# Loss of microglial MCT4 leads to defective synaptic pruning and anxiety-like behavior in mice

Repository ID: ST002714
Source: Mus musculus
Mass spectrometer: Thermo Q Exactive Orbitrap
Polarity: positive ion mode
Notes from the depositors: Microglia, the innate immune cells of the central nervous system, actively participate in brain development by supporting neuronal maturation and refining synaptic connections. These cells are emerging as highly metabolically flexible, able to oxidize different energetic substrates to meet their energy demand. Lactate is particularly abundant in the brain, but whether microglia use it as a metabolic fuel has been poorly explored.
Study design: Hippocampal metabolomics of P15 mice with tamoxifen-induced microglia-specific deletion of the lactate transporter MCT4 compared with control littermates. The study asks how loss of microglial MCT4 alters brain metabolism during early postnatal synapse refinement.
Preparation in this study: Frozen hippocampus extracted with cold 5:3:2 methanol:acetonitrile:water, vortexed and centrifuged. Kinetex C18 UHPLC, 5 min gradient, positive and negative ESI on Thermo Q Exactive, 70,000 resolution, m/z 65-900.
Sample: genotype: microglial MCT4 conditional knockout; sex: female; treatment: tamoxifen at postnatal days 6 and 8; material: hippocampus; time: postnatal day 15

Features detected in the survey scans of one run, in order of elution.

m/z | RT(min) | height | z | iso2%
156.985 | 4.01 | 4.1e4 | - | -
102.030 | 4.02 | 3.4e5 | - | -
72.937 | 4.02 | 2.0e5 | - | -
144.043 | 4.02 | 1.9e5 | - | -
651.185 | 4.02 | 1.2e5 | - | -
231.971 | 4.02 | 1.2e5 | - | -
172.038 | 4.02 | 1.0e5 | - | -
76.076 | 4.02 | 6.9e4 | - | -
545.321 | 4.02 | 5.4e4 | - | -
125.964 | 4.02 | 5.2e4 | - | -
142.984 | 4.02 | 4.4e4 | - | -
252.974 | 4.02 | 4.3e4 | - | -
196.039 | 4.02 | 9.4e4 | - | -
94.065 | 4.02 | 8.8e4 | - | -
123.551 | 4.02 | 6.8e4 | - | -
70.493 | 4.02 | 5.7e4 | - | -
100.050 | 4.02 | 4.6e4 | - | -
184.485 | 4.02 | 4.0e4 | - | -
115.964 | 4.03 | 2.9e5 | - | -
221.017 | 4.03 | 7.9e4 | - | -
110.009 | 4.04 | 7.1e4 | - | -
115.016 | 4.04 | 6.8e4 | - | -
141.989 | 4.04 | 4.5e4 | - | -
146.500 | 4.04 | 4.1e4 | - | -
212.012 | 4.05 | 2.5e5 | - | -
182.977 | 4.05 | 1.6e5 | - | -
236.907 | 4.05 | 1.5e5 | - | -
113.960 | 4.05 | 1.0e5 | - | -
167.006 | 4.05 | 9.6e4 | - | -
150.506 | 4.05 | 6.9e4 | - | -
237.955 | 4.05 | 6.3e4 | - | -
97.040 | 4.05 | 5.7e4 | - | -
325.920 | 4.05 | 5.6e4 | - | -
191.968 | 4.05 | 5.3e4 | - | -
250.972 | 4.05 | 5.2e4 | - | -
110.035 | 4.05 | 4.8e4 | - | -
87.044 | 4.05 | 3.5e4 | - | -
94.546 | 4.05 | 1.9e5 | - | -
124.059 | 4.05 | 6.4e4 | - | -
77.043 | 4.05 | 6.1e4 | - | -
118.065 | 4.05 | 5.5e4 | - | -
211.004 | 4.06 | 3.9e4 | - | -
111.537 | 4.08 | 1.2e5 | - | -
105.954 | 4.08 | 8.7e4 | - | -
126.537 | 4.08 | 6.1e4 | - | -
159.990 | 4.08 | 4.3e4 | - | -
68.993 | 4.08 | 5.3e5 | - | -
88.509 | 4.08 | 5.1e5 | - | -
91.006 | 4.08 | 3.9e5 | - | -
138.495 | 4.08 | 2.5e5 | - | -
112.520 | 4.08 | 2.1e5 | - | -
147.971 | 4.08 | 2.0e5 | - | -
348.071 | 4.08 | 1.2e5 | - | -
138.988 | 4.08 | 9.3e4 | - | -
94.547 | 4.08 | 8.9e4 | - | -
243.017 | 4.08 | 8.2e4 | - | -
154.978 | 4.08 | 7.2e4 | - | -
214.971 | 4.08 | 6.6e4 | - | -
199.181 | 4.08 | 6.2e4 | - | -
98.515 | 4.08 | 5.8e4 | - | -
142.070 | 4.08 | 5.0e4 | - | -
313.928 | 4.08 | 4.9e4 | - | -
82.022 | 4.09 | 2.6e5 | - | -
245.993 | 4.09 | 5.3e4 | - | -
169.017 | 4.09 | 4.6e4 | - | -
307.083 | 4.09 | 4.2e4 | - | -
156.985 | 4.09 | 3.6e4 | - | -
126.006 | 4.09 | 5.9e4 | - | -
144.102 | 4.09 | 5.4e4 | - | -
120.026 | 4.09 | 3.5e4 | - | -
175.492 | 4.10 | 4.7e4 | - | -
140.011 | 4.10 | 2.6e5 | - | -
162.998 | 4.10 | 2.3e5 | - | -
119.037 | 4.10 | 1.3e5 | - | -
228.986 | 4.10 | 1.1e5 | - | -
124.059 | 4.10 | 7.3e4 | - | -
313.946 | 4.10 | 6.7e4 | - | -
242.983 | 4.10 | 6.4e4 | - | -
123.551 | 4.10 | 6.2e4 | - | -
221.994 | 4.10 | 5.7e4 | - | -
114.558 | 4.10 | 5.6e4 | - | -
156.508 | 4.10 | 5.5e4 | - | -
199.978 | 4.10 | 5.2e4 | - | -
175.501 | 4.10 | 4.5e4 | - | -
185.989 | 4.10 | 3.8e4 | - | -
235.031 | 4.11 | 7.0e4 | - | -
110.017 | 4.11 | 3.7e5 | - | -
124.039 | 4.11 | 7.3e4 | - | -
129.536 | 4.11 | 4.8e4 | - | -
160.965 | 4.11 | 4.1e4 | - | -
154.979 | 4.12 | 7.0e4 | - | -
258.886 | 4.12 | 5.2e4 | - | -
315.942 | 4.12 | 5.0e4 | - | -
226.050 | 4.12 | 4.3e4 | - | -
90.507 | 4.13 | 3.7e5 | - | -
127.967 | 4.13 | 2.9e5 | - | -
126.956 | 4.13 | 2.1e5 | - | -
190.993 | 4.13 | 1.9e5 | - | -
189.980 | 4.13 | 1.6e5 | - | -
130.509 | 4.13 | 1.4e5 | - | -
